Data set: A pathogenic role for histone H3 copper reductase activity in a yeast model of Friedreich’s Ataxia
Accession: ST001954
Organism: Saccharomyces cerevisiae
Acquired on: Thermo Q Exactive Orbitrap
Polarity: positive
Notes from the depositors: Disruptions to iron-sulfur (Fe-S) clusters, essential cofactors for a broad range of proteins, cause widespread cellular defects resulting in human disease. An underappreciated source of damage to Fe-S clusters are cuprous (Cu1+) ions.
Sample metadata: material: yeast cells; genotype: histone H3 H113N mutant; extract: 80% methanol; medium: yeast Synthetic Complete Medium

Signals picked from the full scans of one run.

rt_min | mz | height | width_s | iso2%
5.65 | 157.061 | 7.0e5 | 26 | -
5.65 | 257.124 | 6.6e5 | 34 | -
5.65 | 395.142 | 6.3e5 | 11 | -
5.65 | 329.174 | 5.7e5 | 17 | -
5.65 | 141.066 | 5.6e5 | 14 | -
5.65 | 245.077 | 4.1e5 | 23 | -
5.65 | 442.277 | 2.7e5 | 17 | -
5.65 | 129.066 | 2.5e5 | 43 | -
5.65 | 478.147 | 1.9e5 | 17 | -
5.65 | 175.100 | 1.9e5 | 17 | -
5.65 | 169.080 | 1.8e5 | 29 | -
5.65 | 189.080 | 1.8e5 | 14 | -
5.65 | 190.084 | 1.7e5 | 20 | -
5.65 | 129.102 | 1.7e5 | 37 | -
5.65 | 356.218 | 1.5e5 | 11 | -
5.65 | 175.101 | 1.5e5 | 11 | -
5.65 | 456.169 | 1.0e5 | 17 | -
5.65 | 175.090 | 9.7e4 | 23 | -
5.65 | 212.178 | 8.8e4 | 20 | -
5.65 | 132.077 | 7.9e4 | 17 | -
5.65 | 341.174 | 7.4e4 | 14 | -
5.70 | 118.120 | 1.4e6 | 20 | -
5.70 | 161.092 | 1.2e6 | 28 | -
5.70 | 267.059 | 8.6e5 | 17 | -
5.70 | 280.139 | 7.7e5 | 20 | -
5.70 | 359.103 | 6.4e5 | 26 | -
5.70 | 211.069 | 6.4e5 | 29 | -
5.70 | 174.039 | 5.6e5 | 14 | -
5.70 | 327.166 | 4.3e5 | 85 | -
5.70 | 118.095 | 4.2e5 | 22 | -
5.70 | 269.136 | 4.2e5 | 14 | -
5.70 | 318.166 | 3.4e5 | 14 | -
5.70 | 343.234 | 3.1e5 | 14 | -
5.70 | 352.171 | 2.9e5 | 11 | -
5.70 | 361.244 | 2.3e5 | 25 | -
5.70 | 235.092 | 2.3e5 | 17 | -
5.70 | 292.150 | 2.1e5 | 26 | -
5.70 | 231.170 | 2.1e5 | 11 | -
5.70 | 207.080 | 2.0e5 | 20 | -
5.70 | 262.129 | 1.7e5 | 14 | -
5.70 | 387.177 | 1.6e5 | 17 | -
5.70 | 500.297 | 1.4e5 | 17 | -
5.70 | 257.074 | 1.4e5 | 11 | -
5.70 | 387.223 | 1.3e5 | 11 | -
5.70 | 190.013 | 1.3e5 | 11 | -
5.70 | 296.134 | 1.1e5 | 17 | -
5.70 | 153.054 | 1.1e5 | 11 | -
5.70 | 310.140 | 7.3e4 | 11 | -
5.70 | 177.066 | 6.2e4 | 23 | -
5.75 | 224.121 | 1.4e6 | 26 | -
5.75 | 187.108 | 9.8e5 | 65 | -
5.75 | 119.084 | 8.3e5 | 20 | -
5.75 | 176.084 | 6.1e5 | 22 | -
5.75 | 178.096 | 5.9e5 | 23 | -
5.75 | 159.113 | 4.8e5 | 17 | -
5.75 | 414.271 | 3.9e5 | 17 | -
5.75 | 216.105 | 3.1e5 | 14 | -
5.75 | 441.234 | 2.4e5 | 28 | -
5.75 | 205.118 | 2.1e5 | 26 | -
5.75 | 411.246 | 2.0e5 | 14 | -
5.75 | 397.208 | 2.0e5 | 49 | -
5.75 | 447.235 | 2.0e5 | 29 | -
5.75 | 389.251 | 2.0e5 | 14 | -
5.75 | 457.222 | 1.8e5 | 14 | -
5.75 | 315.166 | 1.8e5 | 22 | -
5.75 | 234.145 | 1.3e5 | 11 | -
5.75 | 255.109 | 1.2e5 | 11 | -
5.75 | 166.072 | 1.2e5 | 14 | -
5.75 | 275.070 | 9.4e4 | 17 | -
5.79 | 104.071 | 1.4e6 | 57 | -
5.79 | 118.082 | 1.3e6 | 20 | -
5.79 | 112.076 | 1.0e6 | 23 | -
5.79 | 267.120 | 7.8e5 | 14 | -
5.79 | 118.104 | 7.4e5 | 22 | -
5.79 | 118.081 | 6.7e5 | 22 | -
5.79 | 176.153 | 4.8e5 | 17 | -
5.79 | 176.119 | 4.4e5 | 22 | -
5.79 | 332.193 | 4.2e5 | 17 | -
5.79 | 118.093 | 2.9e5 | 14 | -
5.79 | 176.104 | 2.6e5 | 17 | -
5.79 | 176.058 | 1.8e5 | 14 | -
5.79 | 398.138 | 1.7e5 | 17 | -
5.79 | 246.181 | 1.4e5 | 11 | -
5.79 | 175.169 | 1.4e5 | 20 | -
5.79 | 428.175 | 1.3e5 | 17 | -
5.79 | 176.076 | 1.2e5 | 14 | -
5.79 | 221.092 | 7.5e4 | 11 | -
5.84 | 118.101 | 1.4e6 | 28 | -
5.84 | 327.158 | 1.3e6 | 26 | -
5.84 | 116.052 | 1.2e6 | 9 | -
5.84 | 340.172 | 4.2e5 | 14 | -
5.84 | 84.081 | 4.0e5 | 12 | -
5.84 | 118.067 | 3.8e5 | 20 | -
5.84 | 369.141 | 3.0e5 | 17 | -
5.84 | 362.155 | 2.9e5 | 11 | -
5.84 | 192.124 | 2.9e5 | 17 | -
5.84 | 176.124 | 2.2e5 | 20 | -
5.84 | 289.200 | 1.2e5 | 14 | -
5.84 | 224.014 | 1.1e5 | 20 | -
5.89 | 476.318 | 1.7e5 | 11 | -
